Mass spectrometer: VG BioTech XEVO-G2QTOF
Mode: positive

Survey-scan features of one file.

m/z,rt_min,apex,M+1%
145.929,0.45,3.7e2,-
171.991,0.46,3.9e2,-
142.960,0.46,3.8e2,-
117.934,0.46,4.3e2,-
182.962,0.47,3.7e2,19
139.963,0.47,3.9e2,-
159.964,0.48,5.0e2,-
158.002,0.49,4.0e2,-
107.950,0.50,3.7e2,-
159.967,0.50,4.7e2,-
159.964,0.52,4.8e2,-
159.968,0.54,4.5e2,-
143.960,0.59,4.6e2,-
113.964,0.59,6.4e2,16
107.950,0.60,4.2e2,-
143.958,0.60,3.6e2,-
182.985,0.62,8.1e2,21
159.966,0.62,6.9e2,-
143.959,0.63,4.9e2,-
158.003,0.63,4.1e2,-
117.934,0.64,4.0e2,-
184.988,0.64,4.4e2,-
139.963,0.65,3.6e2,-
163.941,0.66,6.3e2,-
159.966,0.67,6.2e2,-
145.929,0.68,5.5e2,16
142.961,0.68,4.1e2,-
184.985,0.68,4.4e2,-
118.941,0.69,4.2e2,-
244.945,0.71,4.4e2,-
255.935,0.71,4.7e2,-
255.938,0.72,5.0e2,-
386.919,0.72,4.0e2,-
413.867,0.72,7.4e2,-
811.852,0.72,3.8e2,-
613.893,0.73,4.9e2,-
414.921,0.73,4.1e2,-
288.958,0.73,7.2e2,-
756.873,0.73,3.7e2,-
869.350,0.73,3.7e2,-
272.942,0.73,6.3e2,-
696.877,0.73,3.5e2,-
157.016,0.73,8.0e2,-
698.873,0.73,7.6e2,-
414.877,0.73,5.2e2,-
868.846,0.74,8.7e2,-
497.908,0.74,9.2e2,-
414.869,0.74,4.3e2,-
387.924,0.74,3.8e2,-
499.916,0.74,4.7e2,-
355.934,0.74,7.4e2,-
113.008,0.74,6.2e2,-
867.838,0.74,4.9e2,60
424.953,0.74,4.7e2,-
123.040,0.74,4.3e2,-
229.971,0.74,3.7e2,-
913.845,0.74,3.5e2,-
453.903,0.74,8.9e2,-
755.363,0.74,4.8e2,-
840.861,0.74,4.7e2,72
538.876,0.74,4.6e2,-
913.831,0.74,3.9e2,-
927.329,0.74,3.5e2,-
753.859,0.75,6.7e2,-
315.953,0.75,5.8e2,-
424.961,0.75,3.6e2,-
683.881,0.75,3.6e2,66
926.852,0.75,4.5e2,-
839.843,0.75,4.3e2,-
287.959,0.75,8.7e2,-
870.841,0.75,7.6e2,-
586.892,0.75,7.2e2,-
316.950,0.75,6.8e2,-
740.869,0.75,3.7e2,-
811.848,0.75,3.6e2,-
413.924,0.75,1.0e3,-
726.871,0.75,8.5e2,-
470.910,0.75,7.6e2,-
756.865,0.75,7.3e2,-
387.927,0.75,5.5e2,-
267.011,0.75,5.5e2,-
74.530,0.75,4.5e2,-
854.844,0.75,4.4e2,-
926.334,0.75,4.0e2,-
897.842,0.75,4.0e2,-
842.834,0.75,3.8e2,-
158.012,0.75,8.2e2,-
927.838,0.75,4.9e2,-
955.820,0.75,4.6e2,74
266.015,0.75,4.5e2,-
94.546,0.75,3.9e2,-
741.869,0.75,3.5e2,102
983.316,0.75,3.4e2,-
288.957,0.76,9.7e2,-
228.968,0.76,9.6e2,-
527.910,0.76,9.3e2,-
469.915,0.76,7.4e2,-
841.853,0.76,6.6e2,-
497.921,0.76,5.9e2,-
867.848,0.76,5.3e2,-
855.848,0.76,5.0e2,-
728.870,0.76,4.8e2,-
584.392,0.76,4.6e2,-
83.536,0.76,4.4e2,-
413.914,0.76,4.3e2,-
298.941,0.76,1.0e3,-
869.845,0.76,9.9e2,-
614.886,0.76,8.8e2,54
624.874,0.76,3.9e2,-
83.038,0.76,3.5e2,-
230.966,0.76,3.5e2,-
415.869,0.76,3.4e2,-
500.906,0.76,7.0e2,-
337.967,0.76,5.2e2,-
926.828,0.76,5.2e2,-
1098.798,0.76,5.1e2,-
983.814,0.76,4.5e2,97
752.864,0.76,4.4e2,-
928.825,0.76,4.0e2,-
644.864,0.76,4.0e2,-
683.871,0.76,3.7e2,72
240.953,0.76,8.2e2,-
272.942,0.76,8.2e2,-
784.859,0.76,5.8e2,-
267.016,0.76,5.4e2,-
471.910,0.76,4.4e2,-
870.341,0.76,4.4e2,-
697.369,0.76,4.1e2,-
927.346,0.76,3.6e2,-
107.001,0.76,7.7e2,-
309.974,0.76,6.0e2,-
726.861,0.76,6.0e2,-
74.032,0.76,5.9e2,-
454.897,0.76,5.5e2,-
160.993,0.76,5.3e2,-
231.924,0.76,5.2e2,-
912.328,0.76,4.8e2,86
95.044,0.76,4.5e2,-
724.869,0.76,4.5e2,-
537.889,0.76,4.3e2,-
670.866,0.76,3.8e2,-
221.982,0.76,3.5e2,-
470.915,0.76,7.8e2,-
413.873,0.76,6.6e2,-
811.860,0.76,5.9e2,84
755.876,0.76,5.8e2,-
254.942,0.76,5.4e2,-
699.877,0.76,5.3e2,-
840.840,0.76,5.2e2,-
425.953,0.76,4.9e2,-
855.348,0.76,4.6e2,77
131.020,0.76,4.4e2,-
798.847,0.76,3.7e2,75
100.024,0.77,6.2e2,-
186.960,0.77,5.8e2,-
355.938,0.77,5.5e2,-
468.922,0.77,5.1e2,-
757.861,0.77,3.6e2,45
1127.786,0.77,3.5e2,-
66.019,0.77,9.9e2,-
754.863,0.77,9.6e2,-
697.876,0.77,6.6e2,-
538.884,0.77,5.6e2,-
1097.806,0.77,4.9e2,-
242.952,0.77,4.6e2,-
955.836,0.77,4.2e2,-
423.956,0.77,8.2e2,-
812.851,0.77,6.3e2,-
840.853,0.77,5.3e2,-
898.837,0.77,4.1e2,-
700.873,0.77,3.6e2,-
755.863,0.77,8.7e2,-
106.004,0.77,6.5e2,-
266.016,0.77,4.7e2,-
683.882,0.77,4.6e2,-
70.980,0.77,4.3e2,-
841.846,0.77,4.1e2,-
839.862,0.77,3.9e2,-
856.842,0.77,3.9e2,-
1040.813,0.77,3.8e2,-
655.869,0.77,3.8e2,-
615.894,0.77,3.5e2,-
355.932,0.77,8.3e2,-
315.956,0.77,8.0e2,-
528.901,0.77,7.7e2,43
140.961,0.77,6.5e2,-
216.951,0.77,5.4e2,-
911.830,0.77,5.2e2,-
539.889,0.77,4.5e2,-
698.373,0.77,4.5e2,-
726.884,0.77,3.6e2,-
982.828,0.77,3.5e2,83
867.839,0.78,4.8e2,-
756.878,0.78,4.4e2,-
626.873,0.78,4.0e2,-
297.944,0.78,8.3e2,-
451.897,0.78,7.7e2,-
868.844,0.78,7.7e2,-
125.986,0.78,6.5e2,-
316.953,0.78,6.5e2,-
425.959,0.78,4.4e2,-
869.335,0.78,3.8e2,-
472.913,0.78,3.8e2,-
728.870,0.78,3.7e2,-
453.900,0.78,6.8e2,-
536.891,0.78,5.8e2,-
654.865,0.78,5.2e2,-
357.933,0.78,4.8e2,-
725.870,0.78,4.5e2,-
415.867,0.78,3.9e2,-
185.956,0.78,3.5e2,-
82.014,0.78,8.1e2,-
469.918,0.78,4.6e2,-
312.919,0.78,4.0e2,-
400.906,0.78,3.5e2,-
499.905,0.78,7.3e2,-
497.919,0.78,7.1e2,-
413.879,0.78,6.2e2,-
753.871,0.78,4.6e2,-
398.909,0.78,3.9e2,-
414.877,0.78,3.6e2,-
471.918,0.78,3.6e2,-
298.950,0.78,3.5e2,-
613.880,0.79,6.2e2,-
525.895,0.79,5.1e2,-
266.927,0.79,4.0e2,-
438.866,0.80,5.8e2,-
522.827,0.80,4.4e2,-
266.923,0.80,4.2e2,-
464.867,0.80,3.7e2,-
521.815,0.80,8.3e2,-
324.878,0.80,3.9e2,-
632.792,0.80,4.3e2,-
686.732,0.80,8.3e2,19
854.656,0.80,5.2e2,-
436.871,0.80,4.7e2,-
435.845,0.80,3.8e2,-
336.845,0.80,7.2e2,-
1024.568,0.80,4.1e2,-
994.556,0.80,5.7e2,-
856.656,0.80,4.0e2,-
770.690,0.80,3.8e2,61
492.789,0.81,5.8e2,-
742.676,0.81,8.4e2,-
992.544,0.81,4.3e2,57
274.876,0.81,4.0e2,-
908.579,0.81,3.9e2,-
992.563,0.81,3.7e2,64
996.549,0.81,3.7e2,-
910.597,0.81,8.5e2,-
1246.449,0.81,3.9e2,-
912.590,0.81,3.5e2,-
526.765,0.81,3.5e2,-
376.804,0.81,5.9e2,-
826.638,0.81,5.4e2,-
1063.506,0.81,5.3e2,-
489.797,0.81,5.3e2,-
1146.479,0.81,5.2e2,-
1330.418,0.81,4.5e2,-
979.550,0.81,4.3e2,-
1077.523,0.81,4.1e2,-
1162.466,0.81,3.8e2,-
824.634,0.81,7.6e2,-
879.575,0.81,6.5e2,-
714.649,0.81,5.7e2,-
1050.511,0.81,5.4e2,30
1089.492,0.81,5.1e2,-
1384.325,0.81,4.9e2,-
1330.393,0.81,4.3e2,31
1148.463,0.81,4.0e2,53
880.590,0.82,9.5e2,32
1005.524,0.82,7.5e2,75
1048.474,0.82,6.7e2,-
1302.389,0.82,5.7e2,-
630.690,0.82,4.4e2,-
1300.386,0.82,8.9e2,-
1214.423,0.82,8.0e2,-
1216.418,0.82,6.8e2,69
1047.486,0.82,6.1e2,-
123.929,0.82,5.3e2,-
1173.451,0.82,5.0e2,116
1020.533,0.82,4.5e2,76
980.543,0.82,3.5e2,-
1049.494,0.82,6.3e2,-
1384.361,0.82,6.1e2,45
1298.386,0.82,4.8e2,-
1385.345,0.82,4.5e2,127
1176.438,0.82,4.5e2,-
1258.398,0.82,4.3e2,75
1301.364,0.82,4.3e2,-
526.751,0.82,3.6e2,-
210.883,0.82,7.6e2,-
1220.393,0.82,6.4e2,-
967.526,0.82,5.6e2,-
1089.469,0.82,5.3e2,89
922.557,0.82,5.0e2,-
1007.504,0.82,5.0e2,69
921.547,0.82,4.6e2,-
1006.533,0.82,4.0e2,73
1219.388,0.82,4.0e2,-
1470.295,0.82,4.0e2,-
1004.522,0.82,3.8e2,-
1382.342,0.82,3.8e2,91
1130.461,0.82,7.7e2,70
1136.428,0.82,6.6e2,53
1222.389,0.82,5.9e2,-
1176.422,0.82,5.0e2,-
1388.323,0.82,4.6e2,-
1005.505,0.82,4.6e2,-
1011.478,0.82,4.6e2,-
1303.356,0.82,4.4e2,114
1091.490,0.82,4.3e2,-
1047.518,0.82,4.1e2,-
1215.406,0.82,3.5e2,-
1306.351,0.83,4.9e2,52
1092.441,0.83,4.0e2,-
967.511,0.83,3.5e2,-
1000.505,0.83,3.5e2,-
466.723,0.83,1.0e3,-
966.528,0.83,7.4e2,-
1009.495,0.83,6.3e2,-
882.569,0.83,6.0e2,-
1050.485,0.83,5.8e2,54
1260.383,0.83,5.7e2,-
1054.439,0.83,5.1e2,62
923.542,0.83,4.6e2,65
888.528,0.83,4.6e2,-
550.674,0.83,4.5e2,-
1004.494,0.83,3.6e2,-
550.691,0.83,9.7e2,-
1052.457,0.83,7.7e2,-
1135.439,0.83,4.5e2,-
800.575,0.83,9.7e2,-
1054.460,0.83,8.0e2,-
802.577,0.83,7.0e2,-
1304.333,0.83,4.4e2,-
462.763,0.83,9.8e2,-
884.535,0.83,9.5e2,30
970.502,0.83,6.5e2,-
968.490,0.83,5.0e2,55
1138.418,0.83,5.0e2,-
636.653,0.83,4.4e2,-
536.703,0.84,6.8e2,-
870.548,0.84,3.9e2,-
960.473,0.84,5.5e2,-
618.663,0.84,5.1e2,-
792.541,0.84,5.0e2,-
616.661,0.84,4.9e2,-
151.952,0.84,4.3e2,-
958.508,0.84,3.5e2,-
465.045,0.84,8.2e2,-
624.621,0.84,5.7e2,-
622.624,0.84,5.1e2,-
786.578,0.84,4.5e2,-
790.544,0.84,3.9e2,-
1126.396,0.84,3.6e2,-
708.582,0.84,6.6e2,-
876.501,0.84,4.1e2,-
465.038,0.84,7.9e2,-
536.694,0.84,5.3e2,-
198.854,0.84,4.9e2,-
284.812,0.84,4.7e2,-
526.668,0.84,4.6e2,-
364.778,0.84,4.4e2,-
540.655,0.84,3.7e2,-
331.871,0.84,3.6e2,-
524.672,0.84,9.6e2,-
522.676,0.84,8.6e2,-
372.736,0.84,8.5e2,-
196.858,0.84,7.0e2,-
208.972,0.84,5.8e2,-
456.693,0.84,4.9e2,-
370.739,0.85,9.7e2,-
165.967,0.85,7.1e2,-
251.032,0.85,5.1e2,-
454.697,0.85,4.7e2,-
272.787,0.85,9.1e2,-
247.912,0.85,8.3e2,-
455.019,0.85,5.1e2,-
386.724,0.85,1.0e3,-
262.758,0.85,9.0e2,-
288.775,0.85,7.9e2,-
321.845,0.85,6.0e2,-
421.795,0.85,4.2e2,-
457.004,0.85,3.8e2,-
436.640,0.85,3.8e2,-
460.658,0.85,3.6e2,-
334.696,0.85,3.5e2,-
360.708,0.85,9.1e2,-
362.707,0.85,8.1e2,-
336.692,0.85,7.9e2,-
222.029,0.85,5.6e2,-
291.975,0.85,4.4e2,-
388.718,0.85,3.9e2,-
364.702,0.85,3.7e2,-
156.077,0.85,3.6e2,-
209.957,0.86,9.9e2,-
348.767,0.86,6.5e2,-
260.763,0.86,5.3e2,-
338.689,0.86,4.1e2,-
